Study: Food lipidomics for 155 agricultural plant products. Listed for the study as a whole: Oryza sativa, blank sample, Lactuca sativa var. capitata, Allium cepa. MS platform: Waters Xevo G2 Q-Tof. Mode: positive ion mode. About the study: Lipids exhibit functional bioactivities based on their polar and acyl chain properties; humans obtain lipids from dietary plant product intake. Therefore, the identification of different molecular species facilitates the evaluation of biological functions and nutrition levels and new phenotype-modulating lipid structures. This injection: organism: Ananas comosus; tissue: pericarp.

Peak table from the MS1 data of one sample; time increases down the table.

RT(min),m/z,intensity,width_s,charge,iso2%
6.34,681.8477,3.7e2,7,-,-
6.35,1014.7434,1.5e3,7,-,-
6.35,890.1704,1.4e3,12,-,-
6.35,691.5102,1.0e3,24,-,-
6.35,673.6183,8.3e2,4,-,-
6.35,1068.7657,7.2e2,5,-,-
6.35,125.1092,6.0e2,17,-,-
6.35,607.5674,5.1e2,5,-,-
6.35,786.6027,4.8e2,3,-,-
6.35,662.5952,4.7e2,8,-,-
6.35,764.8962,4.1e2,8,-,-
6.37,740.7189,8.3e2,5,-,-
6.37,839.6605,6.4e2,10,-,-
6.37,673.4938,4.9e2,6,-,-
6.37,761.5696,4.4e2,14,-,-
6.37,676.6338,3.7e2,6,-,-
6.39,740.4730,1.6e3,7,-,-
6.39,832.2487,8.4e2,7,-,-
6.39,397.3682,5.2e2,6,-,-
6.39,861.7374,4.2e2,9,-,-
6.39,689.4980,4.0e2,11,-,-
6.41,867.6535,1.3e3,5,-,-
6.41,868.1409,9.0e2,8,-,-
6.41,716.5292,5.6e2,7,-,-
6.41,787.5905,4.4e2,12,-,-
6.41,1066.8625,4.2e2,7,-,-
6.41,874.5726,4.1e2,9,-,-
6.43,1045.7259,7.5e2,4,-,-
6.43,554.4440,6.7e2,16,-,-
6.43,1038.8147,6.5e2,7,-,-
6.43,868.1601,6.3e2,8,-,-
6.43,993.2534,5.4e2,9,-,-
6.43,860.7487,5.1e2,5,-,-
6.43,1067.8421,4.4e2,5,-,-
6.44,558.4918,1.1e3,5,-,-
6.44,831.6369,8.7e2,7,-,-
6.44,714.5025,8.1e2,3,-,-
6.44,750.2189,7.3e2,5,-,-
6.44,147.9346,6.6e2,5,-,-
6.44,847.7161,5.8e2,9,-,-
6.45,860.7069,7.7e2,5,1,-
6.45,690.4795,4.5e2,6,-,-
6.46,826.7107,5.3e2,4,1,-
6.46,845.6358,5.0e2,8,2,-
6.46,900.7404,4.8e2,4,-,-
6.47,845.6481,6.6e2,3,2,-
6.47,647.4521,4.6e2,5,-,-
6.48,912.7650,5.0e2,3,-,-
6.48,871.6732,4.3e2,7,-,-
6.49,1089.8127,1.4e3,3,-,-
6.49,735.5442,1.2e3,3,-,-
6.49,129.1037,8.9e2,2,-,-
6.49,392.2843,6.4e2,4,-,-
6.49,167.0344,5.1e2,2,-,-
6.49,885.5392,4.0e2,3,-,-
6.49,898.7298,1.1e3,5,-,-
6.49,629.5647,9.3e2,2,-,-
6.49,1094.7560,9.1e2,2,-,-
6.49,750.2120,7.0e2,2,-,-
6.49,991.7539,6.5e2,1,-,-
6.49,427.3761,5.7e2,3,-,-
6.49,749.8957,4.9e2,2,-,-
6.49,688.6167,4.7e2,2,-,-
6.50,111.0915,5.3e2,2,-,-
6.50,716.5174,1.0e3,3,-,-
6.50,1012.7881,5.1e2,2,1,-
6.50,785.6195,4.5e2,3,-,-
6.50,170.1291,1.2e3,4,-,-
6.50,875.5219,7.6e2,9,-,-
6.50,784.5541,6.5e2,2,-,-
6.50,691.5147,5.2e2,3,-,-
6.50,715.5075,4.3e2,9,-,-
6.50,338.3350,4.1e2,3,-,-
6.51,1088.8198,1.3e3,2,-,-
6.51,971.2289,8.2e2,7,-,-
6.51,766.6005,6.1e2,4,1,-
6.51,735.2121,5.8e2,4,3,-
6.51,874.5258,5.1e2,3,-,-
6.51,697.4768,3.9e2,4,-,-
6.51,647.6003,1.2e3,3,-,-
6.51,870.6924,9.4e2,4,-,-
6.51,871.7238,7.7e2,2,-,-
6.51,766.6144,4.1e2,3,-,-
6.51,1072.3056,3.9e2,2,-,-
6.51,673.4767,3.9e2,4,-,-
6.52,783.6365,7.2e2,3,-,-
6.52,785.6586,5.5e2,3,-,-
6.52,427.3830,5.3e2,2,-,-
6.52,622.5781,5.1e2,3,-,-
6.52,926.6952,4.0e2,2,-,-
6.52,694.6595,3.8e2,2,-,-
6.52,772.2572,9.1e2,5,-,-
6.52,1071.7578,4.5e2,4,-,-
6.52,575.5216,4.4e2,3,-,-
6.52,1464.0071,4.3e2,2,-,-
6.52,719.5495,4.0e2,2,-,-
6.53,886.7309,9.1e2,2,-,-
6.53,824.1257,6.5e2,1,-,-
6.53,587.5004,5.6e2,3,1,-
6.53,735.8754,5.2e2,3,-,-
6.53,167.0368,4.8e2,3,-,-
6.53,129.1057,3.6e2,3,-,-
6.53,846.7056,8.3e2,2,-,-
6.53,1078.7980,8.1e2,2,-,-
6.53,279.1585,6.0e2,3,-,-
6.53,735.2260,6.0e2,1,1,-
6.54,1052.8174,1.2e3,2,-,-
6.54,825.6723,9.0e2,3,-,-
6.54,858.6965,7.3e2,5,-,-
6.54,688.4908,6.8e2,13,-,-
6.54,656.6125,5.7e2,2,-,-
6.54,891.6995,5.2e2,1,-,-
6.54,1094.7684,4.9e2,2,-,-
6.54,782.6410,1.2e3,4,-,-
6.54,773.2823,8.5e2,2,-,-
6.54,652.6555,6.8e2,2,-,-
6.54,720.5298,6.2e2,3,-,-
6.54,887.7336,4.6e2,6,-,-
6.54,694.6327,1.3e3,4,1,-
6.54,786.6001,3.9e2,2,-,-
6.54,630.5689,3.8e2,2,-,-
6.55,652.6674,1.2e3,2,-,-
6.55,1053.8128,7.0e2,1,-,-
6.55,780.6241,6.8e2,2,1,-
6.55,692.5082,6.8e2,3,-,-
6.55,871.6825,6.1e2,2,-,-
6.55,427.3752,5.7e2,1,-,-
6.55,946.7463,4.5e2,3,-,-
6.55,721.2100,4.1e2,3,-,-
6.55,1081.7787,1.1e3,4,-,-
6.55,690.5235,6.4e2,2,-,-
6.55,714.4830,5.2e2,2,-,-
6.55,905.5579,5.1e2,1,-,-
6.55,719.5444,3.7e2,4,-,-
6.56,773.2708,9.6e2,3,1,41
6.56,774.2631,6.7e2,2,1,-
6.56,887.5597,5.8e2,1,-,-
6.56,886.5771,5.8e2,2,-,-
6.56,1024.7830,4.8e2,2,-,-
6.56,845.6679,4.2e2,2,-,-
6.56,720.8684,8.8e2,2,-,-
6.56,700.6446,7.3e2,3,-,-
6.56,886.7446,7.2e2,2,-,-
6.56,826.6881,6.6e2,2,-,-
6.56,903.5340,6.2e2,4,1,-
6.56,772.2855,5.7e2,3,-,-
6.56,712.5012,3.8e2,3,-,-
6.57,658.6107,9.1e2,5,-,-
6.57,599.4970,5.9e2,2,-,-
6.57,844.6772,5.3e2,2,-,-
6.57,812.6330,4.2e2,1,-,-
6.57,1052.8300,1.0e3,3,-,-
6.57,1032.8149,5.7e2,2,-,-
6.57,586.5067,4.9e2,1,-,-
6.57,697.4814,3.9e2,2,-,-
6.57,870.6995,3.8e2,4,-,-
6.57,1056.7554,3.7e2,1,-,-
6.58,948.7011,1.0e3,2,-,-
6.58,717.5177,5.2e2,1,-,-
6.58,630.5784,5.2e2,3,1,-
6.58,392.2923,4.4e2,2,-,-
6.58,1072.7921,4.4e2,3,-,-
6.58,183.1540,4.4e2,2,-,-
6.58,577.5173,4.3e2,5,-,-
6.58,167.0335,3.8e2,3,-,-
6.58,574.5116,3.7e2,4,-,-
6.58,656.5996,3.6e2,2,-,-
6.58,149.9324,1.3e3,7,-,-
6.58,947.7001,1.0e3,3,-,-
6.58,622.5594,8.1e2,1,-,-
6.58,190.9585,7.9e2,11,-,-
6.58,812.6569,5.6e2,2,-,-
6.58,691.5113,8.4e2,2,-,-
6.58,338.3399,6.6e2,1,-,-
6.58,825.6777,6.3e2,2,-,-
6.58,845.6791,4.9e2,3,-,-
6.59,760.5850,9.5e2,5,-,-
6.59,726.6933,9.4e2,2,-,-
6.59,1082.7720,6.8e2,2,-,-
6.59,1072.2927,6.3e2,3,-,-
6.59,721.5425,6.2e2,5,-,-
6.59,872.7042,5.7e2,3,-,-
6.59,715.5005,4.4e2,2,-,-
6.59,652.6448,4.4e2,2,-,-
6.59,575.5048,4.2e2,6,-,-
6.59,826.7011,4.1e2,1,-,-
6.59,873.5167,7.6e2,2,-,-
6.59,716.5234,6.5e2,4,-,-
6.59,1071.8107,5.6e2,2,-,-
6.59,706.2021,5.5e2,5,-,-
6.59,668.5809,5.1e2,4,-,-
6.59,715.5205,4.4e2,3,-,-
6.59,199.1726,3.8e2,2,-,-
6.60,139.1207,8.7e2,1,-,-
6.60,1043.7941,4.9e2,2,-,-
6.60,727.7080,4.9e2,2,-,-
6.60,155.1172,4.8e2,2,-,-
6.60,1053.8349,4.6e2,3,-,-
6.60,413.3785,3.9e2,3,-,-
6.60,925.6968,1.2e3,6,-,-
6.60,129.1050,7.8e2,1,-,-
6.60,301.2092,6.4e2,1,-,-
6.60,727.6586,5.9e2,3,-,-
6.60,149.9279,3.9e2,2,-,-
6.60,712.6524,3.8e2,2,-,-
6.61,844.6777,1.1e3,2,-,-
6.61,692.5130,9.3e2,2,-,-
6.61,884.7197,6.6e2,3,-,-
6.61,904.2045,5.7e2,2,2,-
6.61,706.5399,5.4e2,4,-,-
6.61,755.7482,4.2e2,5,-,-
6.61,114.0926,3.9e2,8,-,-
6.61,552.4245,3.7e2,2,-,-
6.61,1076.8273,1.5e3,2,-,-
6.61,188.9591,8.7e2,12,-,-
6.61,1078.8111,6.3e2,2,-,-
6.61,695.4649,4.5e2,2,-,-
6.61,927.2086,4.4e2,3,-,-
6.61,585.4654,4.2e2,1,-,-
6.61,585.4935,4.2e2,1,-,-
6.62,705.8617,4.6e2,6,-,-
6.62,783.7367,4.3e2,2,-,-
6.62,660.6104,4.1e2,2,-,-
6.62,824.6312,3.6e2,7,-,-
6.62,926.7010,1.3e3,5,-,-
6.62,725.6358,8.0e2,3,-,-
6.62,546.5187,6.9e2,3,-,-
6.62,694.6079,6.5e2,2,-,-
6.62,758.5612,6.3e2,5,-,-
6.62,903.6813,6.2e2,2,-,-
6.62,1027.7657,6.2e2,2,-,-
6.63,1039.8121,1.6e3,3,-,-
6.63,129.1034,5.4e2,6,-,-
6.63,784.7536,4.4e2,2,-,-
6.63,1006.7405,4.2e2,1,-,-
6.63,1081.7586,4.1e2,2,-,-
6.63,784.6375,3.8e2,3,-,-
6.63,714.5104,8.1e2,2,-,-
6.63,697.4604,4.9e2,4,-,-
6.63,1078.8615,4.6e2,1,-,-
6.63,183.1517,4.3e2,5,-,-
6.63,720.5412,4.3e2,1,-,-
6.63,1051.7854,7.0e2,2,-,-
6.63,903.6661,4.0e2,2,-,-
6.63,930.7672,3.8e2,4,1,-
6.64,1001.7936,9.4e2,2,-,-
6.64,1000.7978,9.1e2,5,-,-
6.64,760.5727,6.8e2,3,-,-
6.64,873.5751,1.3e3,6,-,-
6.64,698.6939,8.2e2,2,-,-
6.64,128.1095,4.1e2,3,-,-
6.65,170.1309,1.1e3,10,-,-
6.65,865.6928,8.6e2,4,1,53
6.65,716.5144,6.5e2,3,-,-
6.65,1050.2614,6.1e2,3,2,-
6.65,279.1575,4.4e2,5,-,-
6.65,1039.8349,6.7e2,2,-,-
6.65,171.1461,5.1e2,5,-,-
6.65,1002.7836,4.0e2,2,-,-
6.66,171.1517,9.9e2,6,-,-
6.66,925.7011,8.7e2,3,2,-
6.66,111.0948,6.8e2,4,-,-
6.66,692.5180,1.0e3,9,-,-
6.66,573.5352,5.5e2,2,-,-
6.66,884.7083,3.9e2,3,-,-
6.66,856.6847,3.7e2,2,-,-
6.67,715.5089,4.5e2,1,-,-
6.67,868.6818,6.1e2,2,-,-
6.67,111.0918,6.0e2,3,-,-
6.67,149.9231,4.2e2,2,-,-
6.67,719.5318,4.0e2,10,-,-
6.67,904.1852,1.3e3,3,2,-
6.67,1058.8320,7.7e2,3,-,-
6.67,648.6188,3.8e2,2,-,-
6.67,207.1628,3.8e2,2,-,-
6.68,1028.2622,8.3e2,5,-,-
6.68,300.2927,8.3e2,2,-,-
6.68,674.6458,6.1e2,1,-,-
6.68,824.6574,5.9e2,3,-,-
6.68,571.5087,3.7e2,2,-,-
6.68,273.2558,8.7e2,5,-,-
6.68,716.5193,6.0e2,3,-,-
6.68,910.7476,5.2e2,4,-,-
6.68,913.7407,5.0e2,2,-,-
6.68,693.5332,3.9e2,3,-,-
6.68,383.3572,3.8e2,2,-,-
6.68,802.6264,3.7e2,3,-,-
6.69,1031.7840,1.1e3,1,-,-
6.69,688.4890,6.1e2,4,1,-
6.69,290.2824,5.2e2,3,-,-
6.69,392.2860,4.7e2,1,-,-
6.69,717.5207,4.5e2,5,-,-
6.69,1032.7855,1.3e3,2,-,-
6.69,929.6141,8.8e2,3,1,-
6.69,550.5517,6.1e2,2,1,-
6.69,577.5127,4.2e2,7,-,-
6.69,450.3494,4.2e2,3,-,-
6.69,884.7203,3.8e2,1,-,-
6.70,401.3750,1.1e3,2,-,-
6.70,648.5985,7.8e2,2,-,-
6.70,660.6338,5.8e2,2,-,-
6.70,750.5748,4.2e2,3,-,-
6.70,170.1315,1.1e3,2,-,-
6.70,687.6355,1.1e3,3,-,-
6.70,882.6733,8.0e2,4,-,-
6.70,190.9567,7.1e2,2,-,-
6.70,688.4796,6.2e2,8,-,-
6.70,690.5240,5.3e2,3,-,-
6.70,874.5411,4.7e2,2,-,-
6.70,139.1210,4.1e2,2,-,-
6.71,1103.8357,1.3e3,5,-,-
6.71,147.9325,1.2e3,17,-,-
6.71,751.5924,7.5e2,2,-,-
6.71,1059.8291,7.3e2,4,-,-
6.71,273.2602,6.3e2,8,-,-
6.71,904.7010,5.9e2,2,-,-
6.71,872.7122,5.0e2,3,-,-
6.71,199.1669,4.5e2,5,-,-
6.71,661.6303,4.2e2,2,-,-
6.71,714.5020,8.4e2,2,-,-
6.71,692.5339,8.3e2,2,-,-
6.71,660.6083,4.8e2,3,-,-
6.71,782.5749,3.8e2,3,-,-
6.71,903.6851,1.1e3,6,-,-
6.71,149.0247,9.7e2,8,-,-
6.71,765.6078,7.0e2,5,-,-
6.71,383.3673,6.9e2,3,-,-
6.71,863.7140,5.8e2,2,-,-
6.71,758.5606,4.9e2,2,-,-
6.71,1109.7792,3.8e2,2,-,-
6.72,1102.8312,1.5e3,5,-,-
6.72,524.5387,1.1e3,3,-,-
6.72,913.7559,6.4e2,4,-,-
6.72,751.6367,5.4e2,3,-,-
6.72,882.1612,8.2e2,3,-,-
6.72,787.5996,5.8e2,2,-,-
6.72,637.6235,4.9e2,3,-,-
6.73,1107.7814,1.2e3,4,-,-
6.73,648.6190,6.7e2,2,-,-
6.73,762.6957,6.6e2,2,-,-
6.73,183.1486,5.4e2,5,-,-
6.73,1465.9875,5.8e2,8,-,-
6.73,579.5598,5.6e2,3,-,-
6.74,881.6675,1.1e3,5,-,-
6.74,718.5257,7.7e2,2,-,-
6.74,1006.2512,6.3e2,3,1,-
6.74,674.6410,6.1e2,3,-,-
6.74,1058.8096,1.0e3,2,-,-
6.74,169.1341,9.1e2,7,-,-
6.74,392.2899,5.3e2,2,-,-
6.74,721.6498,5.1e2,2,-,-
6.75,851.6354,1.0e3,2,-,-
6.75,909.6557,4.6e2,3,-,-
6.75,635.5852,4.6e2,5,-,-
6.75,167.0312,4.0e2,2,-,-
6.75,188.9588,7.0e2,5,-,-
6.75,750.6158,1.6e3,2,-,-
6.75,852.6168,9.4e2,4,-,-
6.75,623.5962,5.5e2,4,-,-
6.75,139.1272,4.8e2,2,-,-
6.75,1006.7457,4.0e2,2,-,-
6.76,1059.8141,9.5e2,2,-,-
6.76,718.5385,9.3e2,10,1,-
6.76,758.5872,4.0e2,2,-,-
6.76,149.0179,5.4e2,2,-,-
6.76,910.7086,5.2e2,2,-,-
6.76,128.1081,4.3e2,1,-,-
6.76,1095.7760,4.0e2,2,-,-
6.76,758.5577,3.9e2,4,-,-
6.76,715.5010,3.7e2,3,-,-
6.77,1006.2628,1.1e3,2,-,-
6.77,870.6984,6.9e2,3,-,-
6.77,1090.8393,5.4e2,2,-,-
6.77,125.1070,5.2e2,3,-,-
6.77,862.7170,4.9e2,2,-,-
6.78,882.1786,6.2e2,6,2,-
6.78,720.6516,6.0e2,4,-,-
6.78,712.6694,5.0e2,1,-,-
6.78,900.7453,4.2e2,4,-,-
6.78,751.6053,3.8e2,9,-,-
6.78,427.3754,9.3e2,2,-,-
6.78,111.0927,8.1e2,7,-,-
6.78,714.5084,4.4e2,2,-,-
6.78,301.2188,4.0e2,2,-,-
6.79,690.4994,1.2e3,14,-,-
6.79,188.9554,7.5e2,6,-,-
6.79,688.4887,5.3e2,5,-,-
6.79,712.4909,4.3e2,4,-,-
6.79,717.5254,3.7e2,10,-,-
6.79,872.7030,6.6e2,6,-,-
6.79,392.2869,5.4e2,7,-,-
6.79,636.5747,4.6e2,3,-,-
6.79,338.3456,3.7e2,8,-,-
6.80,622.6157,5.5e2,1,-,-
6.80,860.1558,4.9e2,5,-,-
6.80,871.7025,4.2e2,2,-,-
6.81,188.9634,1.2e3,3,-,-
6.81,708.6465,9.4e2,4,-,-
6.81,983.7428,8.5e2,4,2,-
6.81,169.1375,6.3e2,10,-,-
